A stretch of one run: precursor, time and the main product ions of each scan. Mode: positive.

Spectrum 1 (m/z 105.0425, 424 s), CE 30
ions = [(61.0172, 0.993), (78.0169, 1.000)]

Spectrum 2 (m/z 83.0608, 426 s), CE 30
ions = [(55.0549, 0.012), (56.0501, 0.032), (73.8278, 0.011), (83.0609, 1.000)]

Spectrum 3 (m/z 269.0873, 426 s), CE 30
ions = [(104.9926, 0.275), (137.0457, 1.000), (180.0277, 0.026), (186.9952, 0.018)]

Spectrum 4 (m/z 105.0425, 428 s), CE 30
ions = [(61.0848, 0.467), (78.0720, 0.485), (78.8940, 0.425), (79.0547, 1.000), (103.0544, 0.641)]

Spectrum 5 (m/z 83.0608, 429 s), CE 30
ions = [(55.0548, 0.022), (56.0501, 0.030), (83.0609, 1.000)]

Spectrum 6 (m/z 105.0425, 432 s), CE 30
ions = [(61.0848, 1.000), (76.8464, 0.656), (101.8274, 0.732)]

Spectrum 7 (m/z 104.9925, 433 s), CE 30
ions = [(58.9473, 0.775), (61.0847, 1.000), (70.0431, 0.882)]

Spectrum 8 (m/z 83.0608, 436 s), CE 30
ions = [(55.0548, 0.023), (56.0501, 0.019), (83.0609, 1.000)]

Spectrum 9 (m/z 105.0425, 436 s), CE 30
ions = [(63.7942, 1.000), (68.0059, 0.899), (68.6682, 0.971), (75.6976, 0.964), (79.2390, 0.986), (85.8938, 0.874)]

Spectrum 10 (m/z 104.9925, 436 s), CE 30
ions = [(50.6369, 0.656), (59.3936, 0.732), (59.6503, 0.708), (61.0848, 1.000), (63.1174, 0.670), (86.8321, 0.797), (99.3445, 0.714)]

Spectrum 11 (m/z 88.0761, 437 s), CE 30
ions = [(59.0498, 0.549), (66.0134, 0.084), (70.0657, 0.116), (88.0762, 1.000)]

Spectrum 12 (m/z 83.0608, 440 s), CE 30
ions = [(56.0501, 0.033), (56.0924, 0.014), (58.1396, 0.016), (67.1974, 0.014), (83.0609, 1.000)]

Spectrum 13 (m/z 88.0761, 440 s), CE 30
ions = [(51.9175, 0.067), (59.0498, 0.665), (70.0657, 0.117), (73.9961, 0.091), (88.0761, 1.000)]

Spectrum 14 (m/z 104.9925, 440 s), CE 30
ions = [(61.0847, 1.000), (67.0223, 0.432), (81.0096, 0.485), (85.8806, 0.476)]

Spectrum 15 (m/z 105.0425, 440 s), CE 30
ions = [(60.0814, 0.998), (61.0847, 1.000), (62.9988, 0.298), (89.0423, 0.302)]

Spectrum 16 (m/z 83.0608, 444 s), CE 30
ions = [(52.0792, 0.029), (56.0501, 0.058), (60.0231, 0.024), (83.0608, 1.000)]

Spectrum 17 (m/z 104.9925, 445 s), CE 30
ions = [(55.9924, 0.702), (60.0814, 0.793), (61.0847, 1.000), (92.9966, 0.929), (96.9565, 0.783)]

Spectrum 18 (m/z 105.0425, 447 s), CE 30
ions = [(60.0814, 0.779), (61.0846, 1.000), (72.0996, 0.659)]

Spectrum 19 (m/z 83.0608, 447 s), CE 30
ions = [(50.8038, 0.029), (53.8560, 0.031), (63.3585, 0.028), (64.0641, 0.034), (65.4457, 0.029), (83.0609, 1.000)]

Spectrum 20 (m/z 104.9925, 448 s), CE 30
ions = [(50.5171, 0.881), (51.0841, 0.894), (59.6299, 0.903), (63.4010, 0.909), (72.9937, 0.907), (72.9963, 0.860), (73.3025, 1.000)]

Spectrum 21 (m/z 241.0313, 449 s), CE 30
ions = [(82.9453, 0.039), (98.9757, 0.121), (114.9828, 0.166), (116.9860, 0.077), (132.9931, 0.040), (135.9562, 0.048), (140.0017, 0.075), (153.9666, 0.063), (156.0089, 0.056), (158.9722, 1.000), (176.9827, 0.923), (177.0067, 0.035), (181.0280, 0.048), (199.9986, 0.936)]

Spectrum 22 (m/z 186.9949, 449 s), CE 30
ions = [(104.9926, 1.000)]

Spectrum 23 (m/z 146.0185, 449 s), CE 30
ions = [(51.4380, 0.890), (65.7579, 0.778), (73.7253, 0.728), (84.8776, 0.899), (85.1516, 0.819), (93.7494, 1.000), (128.9432, 0.909), (139.8059, 0.834)]

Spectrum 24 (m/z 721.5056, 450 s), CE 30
ions = [(59.0611, 1.000), (146.9815, 0.032), (184.0731, 0.180), (185.0765, 0.026)]

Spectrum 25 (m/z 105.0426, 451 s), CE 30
ions = [(56.2924, 1.000), (63.8542, 0.911)]

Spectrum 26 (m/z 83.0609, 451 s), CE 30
ions = [(55.0298, 0.012), (56.0501, 0.018), (76.8902, 0.010), (83.0609, 1.000)]

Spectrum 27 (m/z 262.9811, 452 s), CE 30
ions = [(104.9926, 1.000), (146.0187, 0.014), (180.9780, 0.018)]

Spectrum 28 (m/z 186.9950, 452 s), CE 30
ions = [(104.9926, 1.000)]

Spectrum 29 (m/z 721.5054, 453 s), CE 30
ions = [(59.0611, 1.000), (184.0732, 0.011)]

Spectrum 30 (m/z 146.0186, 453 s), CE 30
ions = [(56.8815, 0.903), (66.2664, 0.969), (70.3095, 1.000), (72.8345, 0.884), (85.8903, 0.893), (100.9783, 0.974), (129.4156, 0.992), (129.4215, 0.976)]

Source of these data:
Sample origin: Mus musculus
Instrument: Thermo Q Exactive HF-X Orbitrap
Treatment: fed (control)
Genotype: wild type
Material: Liver
Extract: acetonitrile/methanol/water 4/4/2
Method: HILIC positive mode
Run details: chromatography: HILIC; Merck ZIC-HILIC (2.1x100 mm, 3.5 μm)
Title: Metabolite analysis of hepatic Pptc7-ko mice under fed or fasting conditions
